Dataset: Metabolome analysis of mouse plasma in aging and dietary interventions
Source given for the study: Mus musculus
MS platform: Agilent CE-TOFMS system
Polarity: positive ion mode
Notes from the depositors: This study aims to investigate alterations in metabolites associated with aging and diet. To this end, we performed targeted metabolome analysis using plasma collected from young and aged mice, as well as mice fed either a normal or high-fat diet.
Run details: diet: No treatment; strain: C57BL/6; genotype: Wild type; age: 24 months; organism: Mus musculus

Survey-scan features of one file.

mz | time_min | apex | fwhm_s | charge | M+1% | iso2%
107.069 | 13.62 | 3.8e3 | 14 | - | - | -
67.356 | 13.62 | 2.4e3 | 5 | - | - | -
197.229 | 13.65 | 2.6e3 | 47 | - | - | -
160.133 | 13.67 | 1.6e4 | 5 | 1 | 9 | -
66.484 | 13.69 | 5.1e3 | 5 | - | - | -
67.314 | 13.72 | 2.5e3 | 5 | - | - | -
67.238 | 13.73 | 2.6e3 | 7 | - | - | -
182.033 | 13.75 | 2.7e3 | 19 | - | - | -
425.220 | 13.76 | 6.6e3 | 10 | - | - | -
68.072 | 13.76 | 2.6e3 | 13 | - | - | -
297.239 | 13.76 | 2.5e3 | 10 | 1 | 24 | -
66.917 | 13.80 | 3.2e3 | 6 | - | - | -
68.018 | 13.81 | 4.4e3 | 7 | - | - | -
65.669 | 13.85 | 1.7e4 | 6 | - | - | -
65.790 | 13.88 | 1.2e4 | 7 | - | - | -
135.002 | 13.90 | 4.5e3 | 5 | - | - | -
107.072 | 13.90 | 3.8e3 | 35 | - | - | -
162.991 | 13.91 | 3.3e3 | 16 | - | - | -
66.286 | 13.92 | 6.9e3 | 7 | - | - | -
457.353 | 13.92 | 2.9e3 | 154 | - | - | -
97.211 | 13.93 | 3.3e3 | 5 | - | - | -
83.149 | 13.93 | 2.9e3 | 37 | - | - | -
297.239 | 13.93 | 2.8e3 | 8 | - | - | -
107.069 | 13.95 | 4.0e3 | 11 | - | - | -
66.253 | 13.97 | 8.0e3 | 5 | - | - | -
425.213 | 13.97 | 6.8e3 | 25 | - | - | -
66.766 | 14.00 | 3.7e3 | 7 | - | - | -
87.081 | 14.00 | 2.5e3 | 11 | - | - | -
425.219 | 14.02 | 6.4e3 | 10 | - | - | -
66.484 | 14.02 | 5.1e3 | 5 | - | - | -
66.460 | 14.03 | 5.2e3 | 5 | - | - | -
149.007 | 14.05 | 2.1e4 | 22 | 1 | 5 | -
68.023 | 14.06 | 3.9e3 | 9 | - | - | -
66.455 | 14.11 | 5.3e3 | 4 | - | - | -
182.038 | 14.12 | 2.6e3 | 6 | - | - | -
425.220 | 14.13 | 6.6e3 | 5 | - | - | -
66.277 | 14.15 | 7.3e3 | 6 | - | - | -
66.709 | 14.15 | 4.0e3 | 5 | - | - | -
66.997 | 14.15 | 3.1e3 | 9 | - | - | -
64.018 | 14.16 | 4.2e3 | 76 | - | - | -
66.160 | 14.18 | 1.3e4 | 17 | - | - | -
183.211 | 14.18 | 2.5e3 | 52 | - | - | -
87.080 | 14.19 | 2.5e3 | 11 | - | - | -
64.016 | 14.20 | 4.1e3 | 7 | - | - | -
65.752 | 14.22 | 1.3e4 | 5 | - | - | -
162.995 | 14.22 | 3.3e3 | 11 | - | - | -
182.032 | 14.22 | 2.5e3 | 8 | - | - | -
67.025 | 14.23 | 3.1e3 | 17 | - | - | -
297.245 | 14.25 | 2.6e3 | 24 | - | - | -
66.314 | 14.27 | 6.6e3 | 9 | - | - | -
144.140 | 14.27 | 5.8e3 | 5 | - | - | -
68.019 | 14.27 | 4.2e3 | 29 | - | - | -
116.986 | 14.28 | 5.2e3 | 12 | - | - | -
162.991 | 14.28 | 4.2e3 | 10 | - | - | -
66.860 | 14.28 | 3.4e3 | 6 | - | - | -
117.010 | 14.28 | 3.2e3 | 12 | - | - | -
66.206 | 14.29 | 9.1e3 | 7 | - | - | -
66.028 | 14.29 | 8.7e3 | 19 | - | - | -
135.002 | 14.29 | 5.5e3 | 30 | - | - | -
65.939 | 14.30 | 9.5e3 | 5 | - | - | -
425.212 | 14.30 | 6.4e3 | 8 | - | - | -
65.855 | 14.32 | 1.1e4 | 7 | - | - | -
425.220 | 14.36 | 6.8e3 | 13 | - | - | -
130.158 | 14.36 | 4.7e3 | 5 | - | - | -
311.261 | 14.38 | 4.0e3 | 6 | - | - | -
74.136 | 14.40 | 2.5e3 | 9 | - | - | -
68.997 | 14.41 | 5.1e3 | 10 | - | - | -
66.606 | 14.41 | 4.6e3 | 7 | - | - | -
309.170 | 14.42 | 7.1e3 | 5 | - | - | -
66.230 | 14.43 | 7.7e3 | 11 | - | - | -
182.033 | 14.43 | 2.5e3 | 7 | - | - | -
66.794 | 14.46 | 3.6e3 | 5 | - | - | -
66.277 | 14.47 | 7.1e3 | 5 | - | - | -
66.418 | 14.49 | 5.6e3 | 5 | - | - | -
51.106 | 14.51 | 2.7e3 | 99 | - | - | -
66.253 | 14.52 | 7.7e3 | 11 | - | - | -
311.254 | 14.53 | 4.7e3 | 148 | - | - | -
66.172 | 14.55 | 1.2e4 | 8 | - | - | -
116.986 | 14.55 | 4.5e3 | 43 | - | - | -
162.991 | 14.56 | 5.7e3 | 6 | - | - | -
165.054 | 14.56 | 3.6e3 | 4 | - | - | -
297.239 | 14.57 | 2.6e3 | 7 | - | - | -
165.005 | 14.57 | 2.5e3 | 5 | - | - | -
66.484 | 14.58 | 5.1e3 | 7 | - | - | -
67.025 | 14.60 | 3.1e3 | 5 | - | - | -
287.161 | 14.60 | 2.9e3 | 5 | 2 | 29 | -
297.245 | 14.62 | 2.6e3 | 13 | - | - | -
66.230 | 14.63 | 8.0e3 | 17 | - | - | -
68.021 | 14.63 | 4.3e3 | 25 | - | - | -
67.238 | 14.63 | 2.8e3 | 6 | - | - | -
457.346 | 14.66 | 2.6e3 | 7 | - | - | -
149.007 | 14.67 | 2.0e4 | 3 | - | - | -
65.939 | 14.68 | 9.0e3 | 8 | - | - | -
425.220 | 14.68 | 6.7e3 | 7 | - | - | -
184.170 | 14.69 | 1.4e4 | 5 | 1 | 13 | -
135.002 | 14.71 | 6.8e3 | 13 | - | - | -
111.991 | 14.71 | 2.5e3 | 5 | - | - | -
224.151 | 14.75 | 8.2e3 | 5 | - | - | -
91.054 | 14.76 | 8.8e3 | 3 | - | - | -
107.069 | 14.77 | 3.8e3 | 9 | - | - | -
67.021 | 14.77 | 3.0e3 | 3 | - | - | -
83.149 | 14.78 | 2.7e3 | 15 | - | - | -
66.385 | 14.79 | 6.1e3 | 6 | - | - | -
134.997 | 14.80 | 4.3e3 | 4 | - | - | -
67.243 | 14.80 | 3.0e3 | 7 | - | - | -
67.214 | 14.80 | 2.9e3 | 4 | - | - | -
74.135 | 14.81 | 2.7e3 | 6 | - | - | -
87.080 | 14.86 | 2.7e3 | 65 | - | - | -
68.018 | 14.87 | 3.8e3 | 5 | - | - | -
311.254 | 14.88 | 4.5e3 | 29 | - | - | -
66.029 | 14.89 | 8.5e3 | 8 | - | - | -
377.323 | 14.89 | 3.5e3 | 7 | - | - | -
67.021 | 14.89 | 3.1e3 | 6 | - | - | -
117.010 | 14.89 | 3.0e3 | 14 | - | - | -
243.182 | 14.89 | 2.8e3 | 8 | - | - | -
66.188 | 14.92 | 1.3e4 | 4 | - | - | -
66.286 | 14.92 | 6.9e3 | 11 | - | - | -
425.220 | 14.92 | 6.8e3 | 31 | - | - | -
66.469 | 14.92 | 5.4e3 | 5 | - | - | -
66.653 | 14.92 | 4.2e3 | 7 | - | - | -
107.072 | 14.92 | 4.0e3 | 57 | - | - | -
66.160 | 14.93 | 1.3e4 | 5 | - | - | -
66.855 | 14.95 | 3.9e3 | 9 | - | - | -
66.709 | 14.96 | 4.2e3 | 9 | - | - | -
66.936 | 14.97 | 3.3e3 | 6 | - | - | -
243.188 | 14.97 | 2.6e3 | 15 | - | - | -
158.155 | 14.99 | 1.3e4 | 5 | - | - | -
66.983 | 15.00 | 3.3e3 | 5 | - | - | -
84.076 | 15.01 | 2.5e3 | 177 | - | - | -
97.211 | 15.05 | 3.3e3 | 9 | - | - | -
83.149 | 15.05 | 3.2e3 | 45 | - | - | -
385.291 | 15.06 | 2.6e3 | 39 | - | - | -
116.997 | 15.07 | 6.8e3 | 5 | - | - | -
134.997 | 15.07 | 6.4e3 | 13 | - | - | -
162.990 | 15.07 | 4.5e3 | 24 | - | - | -
165.059 | 15.07 | 3.4e3 | 42 | - | - | -
67.242 | 15.07 | 3.1e3 | 5 | - | - | -
66.474 | 15.08 | 5.2e3 | 5 | - | - | -
51.106 | 15.08 | 2.6e3 | 67 | - | - | -
107.072 | 15.09 | 4.0e3 | 19 | - | - | -
68.021 | 15.10 | 3.8e3 | 14 | - | - | -
66.230 | 15.11 | 7.7e3 | 5 | - | - | -
66.361 | 15.11 | 6.1e3 | 6 | - | - | -
182.033 | 15.12 | 2.8e3 | 13 | - | - | -
184.170 | 15.15 | 2.9e3 | 4 | - | - | -
197.224 | 15.15 | 2.5e3 | 13 | - | - | -
297.239 | 15.18 | 2.5e3 | 5 | - | - | -
66.160 | 15.20 | 1.2e4 | 4 | - | - | -
66.418 | 15.20 | 5.6e3 | 5 | - | - | -
84.961 | 15.22 | 3.8e3 | 4 | - | - | -
135.002 | 15.23 | 6.4e3 | 23 | - | - | -
162.990 | 15.23 | 4.6e3 | 17 | - | - | -
97.171 | 15.27 | 6.2e3 | 129 | - | - | -
67.323 | 15.28 | 2.5e3 | 4 | - | - | -
202.480 | 15.29 | 2.7e3 | 7 | - | - | -
117.010 | 15.30 | 2.7e3 | 5 | - | - | -
165.063 | 15.33 | 3.4e3 | 7 | - | - | -
385.291 | 15.36 | 2.7e3 | 67 | - | - | -
165.003 | 15.37 | 2.5e3 | 17 | - | - | -
67.181 | 15.38 | 3.5e3 | 3 | - | - | -
425.220 | 15.39 | 6.2e3 | 7 | - | - | -
67.332 | 15.41 | 2.7e3 | 6 | - | - | -
66.028 | 15.42 | 8.8e3 | 9 | - | - | -
107.072 | 15.42 | 3.7e3 | 7 | - | - | -
66.917 | 15.45 | 3.2e3 | 4 | - | - | -
65.958 | 15.47 | 8.9e3 | 7 | - | - | -
66.181 | 15.48 | 1.3e4 | 7 | - | - | -
66.281 | 15.48 | 7.2e3 | 7 | - | - | -
425.213 | 15.48 | 6.2e3 | 10 | - | - | -
68.023 | 15.48 | 4.0e3 | 5 | - | - | -
182.038 | 15.48 | 2.8e3 | 11 | - | - | -
116.986 | 15.51 | 4.6e3 | 15 | - | - | -
117.010 | 15.51 | 2.7e3 | 10 | - | - | -
67.351 | 15.51 | 2.5e3 | 6 | - | - | -
182.033 | 15.53 | 2.7e3 | 12 | - | - | -
297.239 | 15.53 | 2.7e3 | 9 | - | - | -
162.995 | 15.55 | 3.3e3 | 19 | - | - | -
67.200 | 15.56 | 3.0e3 | 10 | - | - | -
66.028 | 15.57 | 8.3e3 | 5 | - | - | -
68.017 | 15.57 | 3.7e3 | 17 | - | - | -
66.540 | 15.58 | 4.7e3 | 7 | - | - | -
107.073 | 15.58 | 3.4e3 | 7 | - | - | -
457.353 | 15.58 | 2.8e3 | 24 | - | - | -
288.254 | 15.61 | 7.0e3 | 574 | - | - | -
66.230 | 15.62 | 8.4e3 | 9 | - | - | -
65.771 | 15.63 | 1.3e4 | 7 | - | - | -
66.160 | 15.63 | 1.2e4 | 9 | - | - | -
134.997 | 15.66 | 6.3e3 | 4 | - | - | -
67.295 | 15.66 | 2.6e3 | 11 | - | - | -
107.069 | 15.67 | 3.8e3 | 12 | - | - | -
66.846 | 15.68 | 3.5e3 | 9 | - | - | -
425.220 | 15.71 | 7.4e3 | 29 | - | - | -
67.276 | 15.71 | 2.6e3 | 6 | - | - | -
149.007 | 15.72 | 1.9e4 | 5 | - | - | -
216.197 | 15.75 | 3.6e3 | 5 | - | - | -
65.874 | 15.77 | 1.1e4 | 5 | - | - | -
66.493 | 15.77 | 5.2e3 | 8 | - | - | -
65.991 | 15.79 | 8.9e3 | 7 | - | - | -
116.986 | 15.80 | 5.1e3 | 27 | - | - | -
162.995 | 15.80 | 3.3e3 | 5 | - | - | -
